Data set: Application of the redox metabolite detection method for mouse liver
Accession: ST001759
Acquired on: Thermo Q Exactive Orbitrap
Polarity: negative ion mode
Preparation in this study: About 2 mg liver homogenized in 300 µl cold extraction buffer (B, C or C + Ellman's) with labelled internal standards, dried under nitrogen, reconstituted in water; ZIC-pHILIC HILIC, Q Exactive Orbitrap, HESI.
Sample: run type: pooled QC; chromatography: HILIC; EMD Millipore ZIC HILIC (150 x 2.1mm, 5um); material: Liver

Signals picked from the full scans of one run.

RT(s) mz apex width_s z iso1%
1212 450.788 2.1e4 7 - -
1212 548.736 1.8e4 6 - -
1213 138.942 1.7e5 17 - -
1213 382.818 1.2e5 27 - -
1213 282.903 4.5e4 15 - -
1213 338.870 2.3e4 9 - -
1213 250.919 2.3e4 8 - -
1215 442.772 2.3e4 21 - -
1215 610.723 2.3e4 3 - -
1215 153.092 2.2e4 35 - -
1215 92.025 2.2e4 20 - -
1216 262.878 4.4e4 21 - -
1216 360.827 3.2e4 14 - -
1216 384.816 3.2e4 15 - -
1216 93.019 2.9e4 6 - -
1216 221.182 2.3e4 9 - -
1216 126.020 2.2e4 32 - -
1218 464.764 9.2e4 34 - -
1218 504.756 4.4e4 18 - -
1218 149.010 2.1e4 17 - -
1219 96.977 4.4e4 14 - -
1219 145.087 2.0e4 17 - -
1219 223.077 1.9e4 24 - -
1219 140.035 1.8e4 26 - -
1221 254.863 5.8e4 47 - -
1221 466.762 3.1e4 11 - -
1221 134.986 2.4e4 11 - -
1221 191.020 2.2e4 33 - -
1221 420.816 2.0e4 9 - -
1222 586.703 3.5e4 15 - -
1222 224.166 2.1e4 42 - -
1222 105.056 1.8e4 26 - -
1222 130.051 1.8e4 14 - -
1224 398.792 1.3e5 42 - -
1224 198.954 2.6e4 35 - -
1224 284.268 2.1e4 4 - -
1224 724.617 1.9e4 12 - -
1224 113.036 1.8e4 17 - -
1225 602.677 3.9e4 27 - -
1225 105.936 1.9e4 8 - -
1227 344.824 4.3e4 43 - -
1227 93.018 2.5e4 8 - -
1227 458.747 2.3e4 5 - -
1227 642.671 2.1e4 6 - -
1228 480.738 8.5e4 38 - -
1228 97.030 2.2e4 51 - -
1228 232.905 2.1e4 21 - -
1228 134.970 2.0e4 21 - -
1228 139.076 1.8e4 8 - -
1229 618.652 3.7e4 26 - -
1230 138.942 1.6e5 6 - -
1230 139.976 8.6e4 42 - -
1230 482.736 4.2e4 37 - -
1230 74.968 3.4e4 39 - -
1230 634.626 2.5e4 3 - -
1230 580.693 2.4e4 17 - -
1230 74.025 2.1e4 11 - -
1230 168.013 1.9e4 11 - -
1230 254.872 1.8e4 12 - -
1231 395.969 1.9e4 3 - -
1231 118.958 1.4e5 38 - -
1231 198.905 1.2e5 36 - -
1231 376.801 3.0e4 3 - -
1231 238.898 2.4e4 45 - -
1231 200.903 2.1e4 23 - -
1233 498.710 3.7e4 26 - -
1233 436.774 2.8e4 18 - -
1233 224.083 2.7e4 22 - -
1233 221.155 2.0e4 11 - -
1234 292.828 1.6e5 29 - -
1234 536.704 3.8e4 30 - -
1234 376.772 3.7e4 21 - -
1234 512.685 3.1e4 21 - -
1234 658.644 2.1e4 6 - -
1234 620.651 2.0e4 6 - -
1236 95.986 1.4e5 41 - -
1236 414.766 1.2e5 30 - -
1236 222.885 8.6e4 48 - -
1236 496.712 8.3e4 24 - -
1236 320.844 5.6e4 36 - -
1236 96.977 5.1e4 9 - -
1236 520.730 4.1e4 42 - -
1236 239.104 2.0e4 18 - -
1237 374.774 8.7e4 29 - -
1237 416.764 4.5e4 27 - -
1237 314.851 4.0e4 31 - -
1237 112.999 2.3e4 18 - -
1237 156.914 2.2e4 29 - -
1237 338.816 2.0e4 22 - -
1237 125.061 2.0e4 23 - -
1239 154.916 1.3e5 36 - -
1239 238.859 1.1e5 32 - -
1239 216.916 6.2e4 35 - -
1239 294.826 6.0e4 20 - -
1239 336.818 5.9e4 27 - -
1239 430.740 5.3e4 21 - -
1239 552.677 3.0e4 20 - -
1239 432.738 2.6e4 9 - -
1239 149.010 2.5e4 17 - -
1239 117.955 2.3e4 39 - -
